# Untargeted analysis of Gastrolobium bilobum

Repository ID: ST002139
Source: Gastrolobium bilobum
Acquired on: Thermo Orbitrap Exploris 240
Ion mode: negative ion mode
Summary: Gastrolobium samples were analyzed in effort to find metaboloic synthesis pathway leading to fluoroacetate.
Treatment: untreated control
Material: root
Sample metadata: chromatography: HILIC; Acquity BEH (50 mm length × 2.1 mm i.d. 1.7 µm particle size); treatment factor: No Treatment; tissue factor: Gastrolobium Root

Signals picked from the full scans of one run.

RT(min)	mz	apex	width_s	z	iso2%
1.64	132.9918	3.5e5	31	-	-
1.64	213.8797	3.2e5	2	-	-
1.64	317.8300	2.1e5	1	-	-
1.64	244.9854	1.5e5	3	-	-
1.64	377.9790	1.4e5	1	-	-
1.64	126.9050	1.2e5	9	-	-
1.64	523.1818	1.2e5	1	-	-
1.64	188.8877	6.5e4	2	-	-
1.64	315.0654	1.5e5	1	-	-
1.65	267.8479	4.2e5	2	-	-
1.65	235.9261	4.0e5	34	-	-
1.65	265.8863	2.1e5	1	-	-
1.65	531.1146	1.8e5	1	-	-
1.65	313.1173	1.5e5	1	-	-
1.65	170.8709	2.4e5	1	-	-
1.65	300.8665	2.2e5	1	-	-
1.65	183.8347	5.6e5	1	-	-
1.65	125.8733	5.0e5	1	-	-
1.65	331.0575	3.7e5	1	-	-
1.65	218.9653	3.6e5	2	-	-
1.65	275.0960	2.8e5	1	-	-
1.65	127.8703	2.5e5	1	-	-
1.65	211.8311	3.1e5	1	-	-
1.65	223.9003	2.7e5	1	-	-
1.66	239.0562	5.5e5	2	-	-
1.66	519.1141	4.5e5	1	-	-
1.66	134.8947	5.3e5	1	-	-
1.66	94.9251	4.3e5	1	-	-
1.66	175.8397	4.5e5	1	-	-
1.66	223.8397	3.6e5	1	-	-
1.66	315.8332	2.5e5	2	-	-
1.66	70.9461	2.5e5	1	-	-
1.66	157.8628	4.7e5	1	-	-
1.66	199.8205	5.3e5	2	-	-
1.66	173.8425	4.1e5	1	-	-
1.67	285.8141	5.5e5	1	-	-
1.67	232.8536	3.6e5	1	-	-
1.67	108.9020	4.8e5	1	-	-
1.67	75.0087	3.2e5	1	-	-
1.67	136.8630	4.0e5	1	-	-
